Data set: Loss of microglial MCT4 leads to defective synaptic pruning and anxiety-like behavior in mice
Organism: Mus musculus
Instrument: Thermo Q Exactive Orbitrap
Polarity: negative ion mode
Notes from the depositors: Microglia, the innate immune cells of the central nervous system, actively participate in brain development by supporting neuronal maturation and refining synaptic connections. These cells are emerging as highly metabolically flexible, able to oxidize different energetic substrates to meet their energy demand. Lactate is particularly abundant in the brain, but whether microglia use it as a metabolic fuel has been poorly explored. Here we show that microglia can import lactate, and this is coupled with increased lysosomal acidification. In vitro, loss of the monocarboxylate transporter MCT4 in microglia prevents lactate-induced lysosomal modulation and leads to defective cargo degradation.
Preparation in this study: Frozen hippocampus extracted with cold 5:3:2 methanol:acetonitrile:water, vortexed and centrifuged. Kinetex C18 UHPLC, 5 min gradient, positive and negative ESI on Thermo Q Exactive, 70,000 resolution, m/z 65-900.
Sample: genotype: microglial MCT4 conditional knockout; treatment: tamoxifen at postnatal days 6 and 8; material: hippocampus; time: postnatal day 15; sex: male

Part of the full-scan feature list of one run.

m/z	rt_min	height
96.968	0.06	9.2e4
100.984	0.06	5.9e4
200.910	0.06	3.4e3
173.081	0.06	3.3e3
198.900	0.09	3.5e3
277.874	0.12	3.7e3
172.141	0.12	3.4e3
115.001	0.12	3.0e3
194.056	0.14	3.6e3
165.018	0.14	3.0e3
118.013	0.15	3.4e3
290.894	0.17	3.5e3
159.101	0.18	3.5e3
96.044	0.18	3.2e3
125.053	0.20	3.1e3
299.098	0.20	3.0e3
108.027	0.21	3.2e3
76.968	0.22	5.6e4
115.001	0.22	3.5e3
84.989	0.23	9.3e4
82.028	0.23	6.9e4
191.019	0.23	3.1e3
121.998	0.24	3.9e3
136.014	0.24	3.3e3
100.998	0.25	9.3e4
99.990	0.25	1.8e4
80.000	0.25	1.1e4
130.094	0.26	4.3e3
115.002	0.26	3.8e3
169.122	0.26	3.6e3
197.903	0.28	7.4e3
144.976	0.28	3.2e3
91.029	0.29	6.1e4
129.065	0.29	3.5e3
186.899	0.29	3.3e3
86.023	0.29	8.9e4
92.024	0.29	7.3e4
82.028	0.29	6.5e4
116.923	0.29	7.5e3
214.948	0.29	4.1e3
159.066	0.29	3.4e3
142.974	0.29	3.4e3
206.897	0.29	3.3e3
234.920	0.29	3.0e3
94.982	0.30	8.7e3
102.054	0.30	3.6e3
258.922	0.30	3.5e3
241.217	0.30	3.3e3
184.072	0.31	3.1e3
194.914	0.31	3.0e3
99.018	0.32	8.1e4
143.914	0.32	3.1e3
99.018	0.35	8.7e4
77.968	0.35	4.0e3
114.037	0.36	3.4e3
161.912	0.37	3.0e3
123.038	0.38	3.3e3
116.923	0.39	7.9e3
172.141	0.39	3.5e3
106.013	0.39	3.2e3
114.055	0.39	3.2e3
184.915	0.39	3.2e3
128.070	0.39	3.1e3
91.029	0.40	4.8e4
109.940	0.40	4.0e3
179.946	0.41	3.4e3
104.017	0.41	3.3e3
139.013	0.42	3.0e3
94.983	0.44	3.2e3
165.931	0.45	4.1e3
199.918	0.45	3.6e3
108.922	0.46	3.8e3
116.042	0.46	3.3e3
99.018	0.46	8.8e4
95.979	0.46	5.1e4
121.940	0.46	5.9e3
158.949	0.46	3.9e3
152.970	0.46	3.8e3
167.019	0.46	3.7e3
90.922	0.46	3.7e3
172.885	0.46	3.6e3
194.923	0.46	3.5e3
238.968	0.46	3.0e3
172.993	0.47	1.4e4
196.905	0.47	7.9e3
200.985	0.47	3.9e3
180.965	0.47	3.7e3
275.880	0.47	3.6e3
200.910	0.47	3.6e3
92.973	0.47	3.4e3
159.040	0.47	3.0e3
100.998	0.48	6.1e4
99.990	0.48	1.2e4
236.976	0.48	3.6e3
138.018	0.48	3.6e3
208.960	0.49	6.9e3
130.982	0.49	4.2e3
83.026	0.49	4.0e3
206.897	0.49	3.4e3
180.972	0.49	3.4e3
